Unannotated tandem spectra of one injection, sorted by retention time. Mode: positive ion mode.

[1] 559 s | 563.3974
very strong [over 60%]: [226.952 288.918 362.932 561.353 561.403 561.445]
strong [25 to 60%]: [117.058 124.083 158.957 163.112 166.128 167.176 180.109 186.126 217.137 239.087 251.186 277.141 279.171 279.229 293.134 306.244 329.237 332.197 349.198 361.190 373.246 402.322 432.394 445.374 463.400 479.231 531.454 549.523 561.394 561.881]

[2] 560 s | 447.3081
very strong [over 60%]: [445.241 445.281 445.338 445.367]
strong [25 to 60%]: [107.042 121.101 123.083 128.952 137.133 173.097 178.092 220.141 221.108 235.145 244.060 251.163 262.109 267.114 287.140 305.167 309.127 311.117 345.196 347.195 361.140 375.289 378.202 379.209 385.229 385.279 387.208 388.254 389.192 445.175 445.415 445.713]

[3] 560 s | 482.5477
very strong [over 60%]: [109.098 111.083 121.101 123.037 123.081 135.117 140.958 151.146 162.941 181.154 184.070 203.179 209.189 222.896 251.129 254.281 258.279 280.968 291.123 293.140 295.141 309.159 319.266 349.197 363.303 423.207 442.333 465.479 465.518 480.481]
strong [25 to 60%]: [224.045 271.274 297.127 353.184 417.368 480.516]

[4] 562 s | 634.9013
very strong [over 60%]: [226.951 362.924]
strong [25 to 60%]: [108.089 158.962 225.809 241.106 253.218 282.180 288.926 291.847 294.942 295.154 295.209 302.212 319.198 323.218 351.212 356.202 363.246 366.245 387.251 388.227 405.297 411.244 420.335 430.911 458.859 459.358 501.392 537.287 570.931 571.505 579.265 589.832 631.469 633.392]

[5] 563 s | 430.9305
very strong [over 60%]: [158.962 226.950]
strong [25 to 60%]: [227.958 415.279 429.254 429.330 429.381]
medium [5 to 25%]: [123.047 125.894 133.085 140.010 144.927 162.066 165.093 168.837 205.127 225.014 239.166 275.125 277.091 290.207 300.037 305.095 313.171 318.974 319.192 321.161 363.170 373.302 374.218 386.946 387.310 389.200 413.282 424.053 427.989]

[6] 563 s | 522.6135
very strong [over 60%]: [107.967 109.082 123.081 123.121 125.132 177.129 181.096 191.103 221.117 236.089 252.871 253.183 337.200 339.169 347.218 347.267 363.299 368.194 371.240 385.194 403.316 431.256 437.278 457.301 459.359 462.388 463.326 476.329 481.252 491.305 493.217 505.335 517.338 519.359 520.328 520.435]

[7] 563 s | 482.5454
very strong [over 60%]: [107.083 177.111 258.290]
strong [25 to 60%]: [107.042 109.101 123.116 130.157 151.148 168.178 177.092 179.071 179.106 181.088 194.105 195.094 207.173 207.211 213.998 226.252 227.130 237.105 245.069 255.283 267.176 282.324 341.221 350.370 363.174 375.332 389.157 395.239 421.160 480.291 480.526 480.569]

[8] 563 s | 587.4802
very strong [over 60%]: [226.948 585.353 585.460]
strong [25 to 60%]: [123.048 123.092 137.168 145.100 180.114 182.846 217.950 238.185 251.082 265.104 289.177 291.228 319.184 331.262 333.282 375.235 385.237 401.324 419.298 419.377 429.287 431.355 433.217 463.425 475.426 501.455 523.381 529.419 539.448 576.381 583.878 585.263 585.281]

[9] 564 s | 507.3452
very strong [over 60%]: [505.335]
strong [25 to 60%]: [332.894 337.233 443.384]
medium [5 to 25%]: [111.078 113.059 123.042 158.959 161.102 167.106 179.148 191.133 207.102 211.062 237.142 249.114 250.161 254.286 259.166 277.171 286.310 310.844 316.275 319.237 327.296 333.217 351.347 371.165 417.327 418.359 419.361 446.138 470.279 481.311 504.331 504.407]

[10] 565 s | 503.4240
very strong [over 60%]: [158.960 501.395]
strong [25 to 60%]: [81.928 123.037 137.091 151.033 165.121 223.170 229.195 234.910 247.208 253.883 291.225 303.161 305.088 315.193 326.303 333.130 333.195 362.279 375.097 377.150 391.321 405.341 411.257 417.367 418.359 442.978 443.351 459.414 485.358 487.351 488.336 501.005 501.280 501.338]

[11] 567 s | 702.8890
very strong [over 60%]: [226.950]
strong [25 to 60%]: [264.925 294.938 576.507 699.505 700.409 700.489]
medium [5 to 25%]: [113.054 124.087 158.960 215.133 219.096 228.962 235.132 244.153 277.100 305.167 305.247 329.253 356.058 362.911 362.923 362.935 365.155 394.953 417.239 417.336 428.246 430.922 431.912 433.261 448.966 473.399 487.358 519.475 535.428]

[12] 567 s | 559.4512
very strong [over 60%]: [557.477]
strong [25 to 60%]: [155.105 172.098 191.066 191.110 193.080 195.071 195.110 204.110 216.924 218.926 240.917 261.142 275.129 287.081 303.223 347.144 373.309 415.391 419.351 424.843 433.294 456.431 463.316 471.382 473.395 474.365 485.422 492.283 497.460 499.396 501.453 503.314 532.370 556.836 557.423]

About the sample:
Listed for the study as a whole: Acropora, Porites
Mass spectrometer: maXis
Sample: method: maXis qTOF positive mode; material: coral or algae tissue disc; extract: 70% methanol; transect sample: E; setting: Starbuck island
Project: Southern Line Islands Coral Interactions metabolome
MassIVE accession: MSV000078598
